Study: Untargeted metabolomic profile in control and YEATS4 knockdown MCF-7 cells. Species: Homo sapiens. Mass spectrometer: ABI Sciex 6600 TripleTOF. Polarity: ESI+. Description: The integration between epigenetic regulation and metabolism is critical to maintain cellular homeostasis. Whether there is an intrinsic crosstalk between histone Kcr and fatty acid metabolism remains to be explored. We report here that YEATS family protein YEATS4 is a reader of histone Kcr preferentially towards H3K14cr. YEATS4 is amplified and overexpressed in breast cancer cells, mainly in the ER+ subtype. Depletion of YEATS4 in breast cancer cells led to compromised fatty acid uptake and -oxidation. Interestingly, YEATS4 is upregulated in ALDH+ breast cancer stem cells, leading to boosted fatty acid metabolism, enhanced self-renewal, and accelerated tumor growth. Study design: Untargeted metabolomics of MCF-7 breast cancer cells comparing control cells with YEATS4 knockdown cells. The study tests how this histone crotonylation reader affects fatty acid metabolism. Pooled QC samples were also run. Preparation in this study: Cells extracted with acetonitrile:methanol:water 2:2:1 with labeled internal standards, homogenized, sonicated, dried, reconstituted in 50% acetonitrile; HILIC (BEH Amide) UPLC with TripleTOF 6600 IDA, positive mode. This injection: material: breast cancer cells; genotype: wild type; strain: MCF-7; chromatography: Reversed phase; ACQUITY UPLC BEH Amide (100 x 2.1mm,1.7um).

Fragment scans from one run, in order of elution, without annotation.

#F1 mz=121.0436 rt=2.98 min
peak_mz,Int.
41.0407,43
43.0564,50
45.0647,43
48.0046,43
52.9353,43
54.0443,43
57.0343,43
60.9795,43
62.0210,43
62.9296,43
63.9190,43
64.9682,43
67.0566,43
69.0903,43
78.9862,43
79.8868,43
81.0479,100
93.0475,100

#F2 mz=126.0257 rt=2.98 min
peak_mz,Int.
41.0092,17
42.0024,17
43.0324,17
47.9969,17
54.0350,20
54.9407,17
59.0525,17
60.9455,17
62.0154,17
67.0290,17
71.0454,17
73.9990,17
74.9718,17
76.9203,17
81.0466,100
82.0543,20
84.9955,20
109.0407,20

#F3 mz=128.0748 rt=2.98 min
peak_mz,Int.
41.0389,50
42.0343,25
43.0287,25
44.0124,21
50.9943,21
52.0414,21
54.0361,21
55.0595,50
56.0567,21
59.0622,25
68.0534,25
69.0331,25
70.0668,100
82.0607,25
83.0593,25
85.0823,50
86.0612,75
95.0619,50

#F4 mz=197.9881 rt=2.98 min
peak_mz,Int.
54.9876,10
71.9545,6
74.9341,59
78.0299,3
82.0709,3
84.0445,3
98.0878,3
98.9792,100
115.9624,3
123.0347,3
124.0469,3
125.0271,3
126.0996,3
127.9337,3
128.0593,3
129.0297,3
152.1075,3
170.8844,3

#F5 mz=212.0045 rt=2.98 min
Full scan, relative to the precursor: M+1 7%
peak_mz,Int.
45.0326,50
74.9316,100
76.9277,50
77.9529,50
81.0580,50
89.0648,50
94.0670,50
97.9987,50
98.9764,100
108.0801,100
110.0645,50
122.9802,50
128.8461,43
129.9652,43
130.8865,43
135.0692,50
151.8511,50
166.0524,50

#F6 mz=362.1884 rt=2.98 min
peak_mz,Int.
60.0578,25
61.0080,25
63.0523,25
69.0343,25
84.0381,25
86.0990,100
98.9806,25
104.0537,50
146.0744,25
147.0851,50
163.1172,25
170.1026,25
191.9726,50
223.1138,25
253.7122,25
270.2450,25
285.0671,25
316.9735,25

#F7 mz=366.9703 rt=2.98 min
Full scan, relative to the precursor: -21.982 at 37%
peak_mz,Int.
59.0633,67
86.0990,33
117.0576,33
148.9779,33
167.0772,33
176.1547,100
190.1001,67
215.0041,33
238.0632,33
244.1735,100
256.2503,33
262.9368,33
277.0473,33
295.0791,33
308.2002,33
330.0183,33
333.7563,33
349.2234,33

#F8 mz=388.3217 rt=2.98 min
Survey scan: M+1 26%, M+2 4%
peak_mz,Int.
55.0553,4
57.0714,13
59.0611,4
60.0818,9
67.0934,4
71.0857,13
81.0694,9
85.0292,100
101.0636,9
103.0426,13
111.0501,13
129.0568,34
144.1056,9
145.0519,17
147.0714,9
149.1340,9
329.2554,9
388.3179,66

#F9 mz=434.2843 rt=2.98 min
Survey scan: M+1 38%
peak_mz,Int.
85.0227,50
111.0442,50
129.0616,50
135.0169,50
136.0624,50
149.0242,50
169.0997,50
204.1187,50
288.1482,43
310.1202,50
311.2398,50
336.1844,50
362.1252,50
376.2799,50
380.0240,50
381.3374,50
388.3124,100
392.9259,50

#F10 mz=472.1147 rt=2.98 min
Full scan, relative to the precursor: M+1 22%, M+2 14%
peak_mz,Int.
104.1168,33
105.0942,33
133.9771,33
140.0186,100
142.0430,33
151.0572,67
155.0369,67
177.1223,67
183.9825,33
186.0854,33
202.9978,33
205.0755,33
209.9463,33
211.1127,33
226.8661,33
228.9708,33
243.0460,33
363.8308,33

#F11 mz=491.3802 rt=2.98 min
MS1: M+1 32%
peak_mz,Int.
54.9949,7
82.9453,7
86.0977,14
87.1048,7
90.9273,7
104.1096,34
105.1158,14
122.0903,7
146.9896,14
151.0521,7
155.0316,7
170.0312,14
176.9783,7
184.0759,94
430.1796,14
431.2354,14
432.2341,100
448.2779,14

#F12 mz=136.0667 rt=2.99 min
peak_mz,Int.
55.0313,2
65.0147,7
67.0324,10
77.0177,2
92.0268,32
94.0438,8
109.0554,5
119.0381,100
136.0674,41

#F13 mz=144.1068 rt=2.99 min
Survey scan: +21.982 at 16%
peak_mz,Int.
41.0632,29
43.0287,29
45.0411,33
55.0574,67
56.0515,67
57.0374,33
58.9823,33
67.0577,33
70.0692,33
71.9521,100
72.0857,67
84.0433,33
84.9773,33
95.0345,33
98.9764,100
102.9713,100
116.0638,33
117.0774,33

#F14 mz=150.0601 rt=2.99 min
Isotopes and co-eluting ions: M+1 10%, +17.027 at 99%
peak_mz,Int.
40.0065,14
41.0461,14
44.0515,14
45.0364,28
53.0345,14
56.0515,14
65.0396,28
66.0454,14
67.0566,28
70.0657,42
77.0498,14
79.0587,28
81.0340,14
94.0670,100
95.0578,28
105.0553,28
106.0603,28
150.0588,28

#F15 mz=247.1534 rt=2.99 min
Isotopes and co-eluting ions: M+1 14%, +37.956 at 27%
peak_mz,Int.
60.0829,26
91.0560,3
107.0875,3
115.0546,3
117.0683,4
118.0664,29
136.0657,16
142.0732,4
143.0784,4
144.0837,24
146.0625,100
160.0801,3
170.0641,9
188.0749,24
192.9826,3

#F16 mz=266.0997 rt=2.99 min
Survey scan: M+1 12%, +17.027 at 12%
peak_mz,Int.
45.0364,3
73.0302,3
103.0412,4
118.0679,3
131.0361,4
136.0657,100
137.0659,5
144.0837,3
146.0676,4
148.0701,3
188.0787,3
192.0661,3
208.1440,3

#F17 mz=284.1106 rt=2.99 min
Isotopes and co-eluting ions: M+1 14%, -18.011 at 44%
peak_mz,Int.
136.0657,100
148.0633,4
266.0956,6

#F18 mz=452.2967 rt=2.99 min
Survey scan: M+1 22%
peak_mz,Int.
44.0506,54
62.0641,5
81.0745,3
95.0879,3
135.1198,3
136.0739,7
142.0296,5
155.0159,7
173.0239,3
198.0584,3
216.0791,5
237.2378,5
266.1047,3
280.2730,9
311.2671,100
391.2312,3

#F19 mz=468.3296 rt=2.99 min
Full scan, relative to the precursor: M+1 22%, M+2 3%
peak_mz,Int.
44.0506,6
60.0807,2
86.1003,5
104.1096,65
184.0797,100
285.2570,2
311.2721,4
327.2998,12
450.3184,12
468.3322,28

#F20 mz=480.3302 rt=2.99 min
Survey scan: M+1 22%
peak_mz,Int.
44.0497,45
62.0608,13
104.1082,5
155.0106,3
184.0816,8
216.0791,3
265.2640,5
308.3063,7
339.3070,100
419.2723,3
450.3005,2
468.3261,4

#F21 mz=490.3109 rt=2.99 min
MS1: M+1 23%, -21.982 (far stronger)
peak_mz,Int.
40.9435,5
44.0506,5
86.0990,9
89.0634,5
104.1111,85
146.9947,5
155.0176,9
155.1699,5
173.0295,9
198.0347,5
216.0625,9
265.2503,5
285.2594,5
308.3137,9
339.3096,100
429.1746,27
431.2413,79
447.2608,23

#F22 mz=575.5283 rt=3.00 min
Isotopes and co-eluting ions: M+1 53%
peak_mz,Int.
69.0728,10
81.0757,5
83.0849,5
95.0893,10
104.1125,5
107.0947,5
109.1038,5
111.1183,5
121.1000,10
123.0846,5
135.1182,10
237.2248,10
265.2595,15
429.1833,15
431.2500,21
490.2962,21
573.7244,10
575.5302,100

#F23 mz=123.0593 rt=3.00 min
peak_mz,Int.
41.0280,13
42.0351,100
53.0416,5
54.9885,3
78.0348,23
80.0513,95
82.0542,5
96.0523,3
106.0398,3
123.0579,14

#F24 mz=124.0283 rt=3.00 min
peak_mz,Int.
42.0342,100
78.0348,4
80.0501,5
82.9977,4
111.0085,4

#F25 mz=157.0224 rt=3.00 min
peak_mz,Int.
45.0335,16
54.9875,47
58.0683,16
70.0408,16
71.9509,32
74.9340,88
78.0621,16
83.0028,16
87.0456,16
94.0368,16
96.0674,16
97.0673,16
98.9791,100
102.0491,16
103.0610,16
129.0486,16
130.0676,79
140.0483,16

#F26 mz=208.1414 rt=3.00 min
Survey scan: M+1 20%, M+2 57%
peak_mz,Int.
41.9878,4
44.0515,4
45.0316,9
58.0662,17
59.0740,13
60.0839,17
74.9291,9
75.0496,4
79.0548,47
103.0582,100
105.0710,9
107.0509,90
113.0030,9
123.0719,9
131.0520,39
149.0635,9
192.1418,13
193.1542,24

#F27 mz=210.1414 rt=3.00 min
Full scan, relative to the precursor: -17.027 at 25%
peak_mz,Int.
41.0379,21
42.0379,7
44.0496,21
57.0278,7
58.0662,21
59.0524,34
70.0667,42
74.0618,7
74.9327,14
82.0147,7
88.0780,70
100.0797,14
103.0553,14
106.0876,100
118.0907,21
123.0158,14
192.1457,14
208.1802,14

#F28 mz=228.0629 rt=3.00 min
peak_mz,Int.
55.0479,50
59.0524,50
64.0021,100
70.0667,100
81.0250,50
83.9813,50
88.0753,50
98.9763,50
109.0596,50
112.0504,100
132.8584,50
140.0616,43
142.9891,43
143.1185,43
145.0297,43
147.1240,43
156.0357,50
192.0620,50

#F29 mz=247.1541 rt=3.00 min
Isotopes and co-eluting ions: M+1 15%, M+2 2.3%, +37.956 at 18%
peak_mz,Int.
60.0839,25
91.0572,3
117.0696,4
118.0677,32
136.0639,6
142.0696,2
143.0748,7
144.0852,32
146.0623,100
170.0639,11
188.0746,27

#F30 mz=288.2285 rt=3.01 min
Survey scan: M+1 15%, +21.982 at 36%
peak_mz,Int.
57.0713,3
60.0795,8
85.0290,100
118.0677,3
127.1146,5
144.1054,8
146.0623,6
188.0765,5
229.1470,5

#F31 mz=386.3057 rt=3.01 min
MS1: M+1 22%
peak_mz,Int.
46.9337,11
50.9511,11
55.0552,11
60.0839,34
69.0774,11
84.0844,11
85.0342,57
95.0850,23
103.0411,11
109.1051,11
136.0655,85
137.0525,11
144.1020,11
145.0534,11
165.1660,11
218.0022,23
256.9726,34
386.3011,100

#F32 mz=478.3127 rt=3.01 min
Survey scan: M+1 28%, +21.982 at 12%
peak_mz,Int.
44.0505,34
58.0823,9
62.0663,9
75.9569,9
81.0680,9
81.9842,9
85.0265,9
97.0908,9
119.0900,9
135.1213,9
149.0309,17
155.0209,9
198.0542,9
263.2509,17
306.3004,17
337.2928,100
386.3038,17
435.2511,34

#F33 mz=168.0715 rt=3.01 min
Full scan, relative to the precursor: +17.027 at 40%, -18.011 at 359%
peak_mz,Int.
42.0370,9
53.0416,9
65.0395,18
67.0565,59
68.0614,9
77.0410,18
94.0668,100
95.0494,18
106.0702,28
107.0611,9
108.0508,9
110.0658,18
120.0428,9
122.0699,54
123.0673,28
125.1118,18
137.0377,9
150.0586,73

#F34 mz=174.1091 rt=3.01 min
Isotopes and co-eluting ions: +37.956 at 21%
peak_mz,Int.
41.0424,2
43.0563,2
44.0561,2
56.0514,5
58.0555,2
67.0576,2
69.0762,2
74.9327,10
86.1002,47
94.0682,5
103.0568,2
111.0707,2
117.0590,2
119.0701,5
122.0653,2
130.0692,100
156.0673,7
157.0837,7

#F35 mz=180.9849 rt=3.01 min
peak_mz,Int.
54.9864,8
71.9532,5
98.9777,100

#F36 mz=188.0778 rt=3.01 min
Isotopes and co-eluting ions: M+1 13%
peak_mz,Int.
54.9906,8
56.9641,4
62.9251,4
71.9544,4
77.0423,4
78.9137,4
91.0572,12
98.9777,100
100.1373,4
102.9312,8
114.0932,4
115.0530,8
117.0803,4
118.0677,41
124.0734,4
128.0559,4
143.0748,16
146.0640,21

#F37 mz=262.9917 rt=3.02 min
peak_mz,Int.
54.0670,14
69.0458,28
83.0002,14
94.0055,14
96.0660,14
98.9818,100
105.0004,14
115.0258,43
126.0221,14
132.0142,14
132.9638,14
136.0688,28
147.0900,14
149.0909,14
158.0310,14
161.1022,14
199.0998,28
232.0922,28

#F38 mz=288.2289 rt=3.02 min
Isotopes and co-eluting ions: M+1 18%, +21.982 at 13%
peak_mz,Int.
60.0828,8
85.0316,100
127.1193,3
144.1037,4
229.1512,2

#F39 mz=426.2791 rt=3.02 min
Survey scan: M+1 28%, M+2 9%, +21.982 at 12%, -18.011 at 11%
peak_mz,Int.
44.0515,31
53.9327,5
62.0607,6
86.9277,6
91.1054,6
155.0156,6
211.2145,12
254.2673,6
256.9726,12
261.0915,5
263.0116,5
274.9922,6
285.2518,100
291.2886,6
324.8580,6
365.2175,6
383.0513,6
409.3115,6

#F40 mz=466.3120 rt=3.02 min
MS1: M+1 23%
peak_mz,Int.
44.0505,65
54.9573,13
62.0596,13
69.0692,13
71.0714,13
83.0899,13
97.0811,13
102.8557,13
104.1138,39
128.0146,13
136.0688,13
184.0757,100
185.0800,39
197.1711,13
227.1071,13
251.2087,26
285.2518,52
325.2862,72

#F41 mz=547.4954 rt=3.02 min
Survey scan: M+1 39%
peak_mz,Int.
58.0533,13
81.0705,13
83.0873,13
95.0864,25
111.1240,13
153.1299,13
209.1953,13
210.9634,13
214.9111,25
325.2812,13
333.0758,13
352.1784,11
381.0515,13
405.1369,13
481.2972,13
487.1296,13
545.5167,13
547.4879,100

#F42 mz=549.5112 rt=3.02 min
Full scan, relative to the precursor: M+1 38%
peak_mz,Int.
57.0692,7
59.0632,7
67.0565,7
69.0762,13
71.0892,7
81.0693,13
83.0899,7
85.1081,7
89.0620,7
95.0850,13
97.1047,13
121.1030,13
149.1321,13
237.2310,13
239.2396,13
475.4539,13
547.4648,20
549.5154,100

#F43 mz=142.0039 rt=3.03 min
peak_mz,Int.
41.9978,21
44.0515,75
44.9006,21
46.9934,21
55.0302,21
57.9217,21
58.9606,21
59.9598,21
62.0065,100
62.9552,21
68.0533,50
69.0540,25
70.9648,21
72.0486,25
72.9485,21
73.0505,21
80.0991,21
100.0234,25

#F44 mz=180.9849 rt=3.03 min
peak_mz,Int.
54.9864,9
71.9532,4
98.9776,100

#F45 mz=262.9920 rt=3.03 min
peak_mz,Int.
46.0654,10
95.0439,10
98.9762,100
101.0111,10
104.9947,40
115.0228,20
122.0513,10
123.8324,10
127.0940,10
136.0606,10
149.0875,20
187.1736,10
188.0399,10
200.1164,10
224.2548,10
230.2332,10
232.0836,50
233.0824,10

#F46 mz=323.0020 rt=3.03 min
peak_mz,Int.
43.9666,20
59.0610,20
73.0590,20
94.9658,20
98.9804,60
104.9918,40
134.8616,20
141.8954,20
177.0322,20
205.1174,20
221.0715,17
225.0869,20
240.9948,100
245.9485,20
259.0019,20
263.1164,20
303.3755,20
306.1996,20

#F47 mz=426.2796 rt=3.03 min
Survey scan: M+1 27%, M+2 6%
peak_mz,Int.
44.0505,39
55.0271,6
62.0629,12
67.0542,6
71.0880,6
101.0592,6
121.1029,6
155.0139,12
159.0857,6
173.0274,6
189.9138,6
211.2104,12
229.2278,6
240.7920,6
241.0014,6
254.2673,12
285.2494,100
293.9619,6

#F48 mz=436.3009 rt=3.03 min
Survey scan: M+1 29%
peak_mz,Int.
44.0487,50
46.0683,50
104.9040,50
146.1268,50
149.0291,100
275.7034,50
285.2542,50
309.8723,43
312.1127,43
312.2915,43
313.2932,43
337.4116,50
340.4127,50
365.6795,50
369.9164,50
387.6944,50
401.1244,50
418.2363,50

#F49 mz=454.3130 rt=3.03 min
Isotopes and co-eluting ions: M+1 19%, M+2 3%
peak_mz,Int.
44.0505,71
62.0629,7
155.0139,4
216.0663,3
282.2902,7
313.2832,100
393.2541,3

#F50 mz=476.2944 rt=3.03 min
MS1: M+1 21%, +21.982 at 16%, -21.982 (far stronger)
peak_mz,Int.
44.0487,4
62.0663,4
71.0797,4
89.0593,4
120.9622,4
133.0707,4
137.1035,4
155.0156,4
184.1805,4
195.0122,4
198.1372,4
223.8846,4
239.1657,4
282.2925,15
313.2832,64
415.2469,11
433.2596,100
476.2908,11

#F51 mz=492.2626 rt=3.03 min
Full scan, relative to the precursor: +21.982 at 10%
peak_mz,Int.
104.1080,10
136.9308,10
184.0775,52
185.0742,10
195.0024,10
228.0017,10
288.3363,10
296.8460,10
313.2733,10
369.4057,10
373.2730,10
400.4829,10
409.4679,10
415.2383,21
430.1556,10
431.1910,100
433.2391,42
449.2238,31

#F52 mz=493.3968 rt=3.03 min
peak_mz,Int.
41.0559,11
82.9477,11
136.0589,11
154.1891,11
184.0756,100
185.0876,22
189.9991,11
256.7181,11
284.1065,11
303.0011,9
323.7950,11
366.2145,11
384.3176,11
431.1880,22
432.2071,22
437.2412,11
475.1475,11
493.3904,11

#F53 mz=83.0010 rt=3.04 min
peak_mz,Int.
41.9159,3
42.0360,100
43.0379,8
49.9082,3
51.0264,3
51.9876,3
56.0556,3
56.8942,3
65.9790,3
69.0400,3

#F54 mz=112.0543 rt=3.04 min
peak_mz,Int.
40.0189,5
42.0351,21
43.0333,5
44.0132,5
52.0190,21
54.0339,5
55.0417,5
56.9610,5
63.0355,5
67.0312,21
68.0139,27
69.0505,16
70.0303,5
82.0491,11
83.0578,16
94.0409,56
95.0247,100
112.0534,16

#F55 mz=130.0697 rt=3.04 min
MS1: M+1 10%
peak_mz,Int.
41.0424,11
41.9978,5
42.9614,5
44.0132,5
45.0448,5
46.0645,5
50.0155,5
53.0386,5
57.0586,5
70.0691,22
77.0386,79
81.0326,5
84.0856,11
101.0323,5
102.0491,22
103.0567,59
128.0480,11
130.0676,100

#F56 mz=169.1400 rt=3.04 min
peak_mz,Int.
41.0397,13
42.0342,13
46.9539,6
54.9885,13
67.0565,6
71.0607,6
71.9568,13
77.0275,6
78.0385,6
81.0427,13
94.0600,13
95.0754,6
96.0481,100
98.0473,13
98.9804,25
109.0802,13
134.0615,13
169.1378,13

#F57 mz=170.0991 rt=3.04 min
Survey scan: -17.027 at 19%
peak_mz,Int.
43.0379,6
56.0503,12
59.0599,24
68.0487,18
70.0667,6
81.0465,6
82.0656,6
83.0630,39
92.0576,6
93.0500,24
94.0655,6
96.0481,18
97.0534,6
107.0553,12
110.0717,100
111.0959,12
124.0890,24
134.0647,6

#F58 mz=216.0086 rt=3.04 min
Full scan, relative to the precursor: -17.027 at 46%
peak_mz,Int.
42.0351,25
46.0654,21
56.0451,25
58.9779,21
61.9567,21
69.0365,21
69.9985,21
72.0474,21
74.9352,25
80.9466,21
83.0476,21
84.0573,100
86.0376,50
98.9776,100
115.9486,25
131.0600,21
135.0559,25
198.0719,25

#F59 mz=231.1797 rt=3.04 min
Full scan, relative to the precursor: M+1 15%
peak_mz,Int.
43.0563,8
44.0505,8
55.0563,8
62.9920,4
69.0715,4
72.0808,31
79.9520,4
84.0547,4
84.9513,4
86.0976,100
98.9776,4
107.0916,4
129.0885,4
130.0644,4
143.0596,4
145.0839,4
170.0639,4
185.0704,4

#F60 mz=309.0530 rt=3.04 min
peak_mz,Int.
59.0599,100
63.9605,10
73.0722,10
74.0799,10
86.0963,21
113.8816,10
120.0828,21
136.0589,10
188.0803,10
203.0535,9
208.9819,9
209.8035,9
210.1130,9
211.0184,9
211.8563,10
219.1303,10
256.2882,10
293.1890,10

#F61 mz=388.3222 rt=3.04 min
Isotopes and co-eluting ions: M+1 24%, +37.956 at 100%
peak_mz,Int.
57.0703,20
60.0828,10
67.9594,10
71.0868,31
81.0478,10
83.0502,20
85.0303,97
89.0606,20
101.0634,31
111.0455,31
113.1330,10
129.0582,100
144.1105,10
145.0568,10
147.0678,10
187.1044,10
227.2109,10
388.3228,67

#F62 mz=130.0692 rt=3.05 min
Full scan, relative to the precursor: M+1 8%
peak_mz,Int.
41.0433,10
42.9392,9
46.9000,9
51.0253,9
51.9541,9
53.0385,20
56.0513,9
56.9683,9
60.0479,10
70.0655,20
77.0422,58
83.0539,10
96.9717,10
102.0491,10
103.0567,81
105.9819,10
128.0574,20
130.0723,100

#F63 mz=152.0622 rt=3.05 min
peak_mz,Int.
41.0046,43
51.0223,43
53.0406,50
55.9914,43
56.9037,43
65.0429,50
76.0181,50
77.0323,50
78.0347,50
93.0567,50
103.0553,50
106.0644,100
107.0494,100
109.0551,50
110.0377,100
134.0663,50
135.0379,50
152.0656,50

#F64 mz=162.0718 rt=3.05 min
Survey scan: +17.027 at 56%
peak_mz,Int.
40.0562,9
40.9659,9
43.0194,22
44.0514,9
44.9477,9
45.9053,9
60.0838,22
80.0400,22
85.0303,22
101.9738,11
103.0453,11
107.0610,33
116.0181,11
121.0503,11
134.0712,100
135.0656,11
145.0448,33
162.0721,44

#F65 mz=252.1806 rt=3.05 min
peak_mz,Int.
43.0176,20
78.0719,10
84.0804,10
99.0573,20
101.0648,20
110.0982,10
111.0440,10
131.0889,20
134.0712,10
135.0738,10
136.0720,10
138.0942,31
155.1258,10
161.0842,10
162.0453,10
178.0977,20
179.0855,20
252.1828,100

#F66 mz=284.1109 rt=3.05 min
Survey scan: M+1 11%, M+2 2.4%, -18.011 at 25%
peak_mz,Int.
136.0654,100
148.0647,5
266.0927,3

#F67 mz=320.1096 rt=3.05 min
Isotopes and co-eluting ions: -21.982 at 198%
peak_mz,Int.
136.0670,100
174.0455,92
188.0609,95
192.9197,16
193.8872,16
197.0466,14
200.9501,14
208.2064,14
215.9278,14
216.1323,14
217.1438,14
219.1718,14
219.9840,14
221.8179,14
232.9750,14
237.1269,14
237.9955,14
303.0792,16

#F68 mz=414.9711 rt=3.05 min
peak_mz,Int.
86.0975,20
170.0454,20
185.0072,20
190.0319,20
214.9562,20
255.0633,17
256.9769,100
257.2631,17
258.2762,17
258.9791,17
263.7161,17
264.0951,17
269.9187,17
270.3206,17
275.0339,20
278.1026,20
312.9249,20
313.9998,20

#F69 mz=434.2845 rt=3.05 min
peak_mz,Int.
44.0505,67
45.0589,29
59.0631,100
157.1875,33
181.9556,33
256.9724,33
288.8016,29
291.1757,29
291.8499,29
293.3091,29
293.9786,29
298.8540,29
304.8041,29
305.9117,29
307.7802,29
308.8289,29
312.0330,29
394.4141,33

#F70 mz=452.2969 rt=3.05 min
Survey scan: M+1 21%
peak_mz,Int.
44.0505,37
57.0702,2
62.0618,14
67.0530,2
83.0860,2
95.0822,2
97.1074,2
98.9860,2
107.0828,2
135.1179,2
136.0654,2
155.0173,4
216.0724,4
219.2134,4
237.2373,6
280.2724,10
311.2689,100
391.2498,4

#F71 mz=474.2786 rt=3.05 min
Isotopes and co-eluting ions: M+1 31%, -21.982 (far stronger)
peak_mz,Int.
81.0692,12
145.9959,12
164.0173,12
187.0716,12
256.9679,12
280.2677,12
308.9598,10
310.2185,10
311.2639,59
314.1592,10
314.7448,10
315.0092,10
317.9694,10
323.0113,10
396.9916,12
413.2357,12
427.8964,12
431.2228,100

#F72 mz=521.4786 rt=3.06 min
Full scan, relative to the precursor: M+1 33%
peak_mz,Int.
117.8799,50
276.0861,50
291.9892,50
322.2414,43
325.9326,43
328.1437,43
329.2241,43
334.2564,43
345.9553,43
346.1383,43
349.9846,43
354.9634,43
356.8034,43
360.8605,50
405.9064,50
413.2101,50
431.2461,100
466.9119,50

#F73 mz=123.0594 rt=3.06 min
peak_mz,Int.
40.0242,3
41.0352,3
42.0369,20
48.0532,3
50.0144,3
52.0230,3
53.0395,10
56.9524,3
68.0533,3
72.0366,3
77.0397,3
78.0384,51
80.0525,100
82.0529,7
95.0603,3
96.0494,7
106.0325,3
123.0578,28

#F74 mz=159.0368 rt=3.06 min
peak_mz,Int.
42.0351,12
43.0295,12
46.9635,10
53.0375,12
53.9791,10
54.9864,46
56.0471,12
57.0543,12
71.9520,23
76.9300,46
80.0525,23
82.0312,12
82.9886,12
98.9790,100
100.0768,12
117.0635,12
132.0852,12
142.0712,12
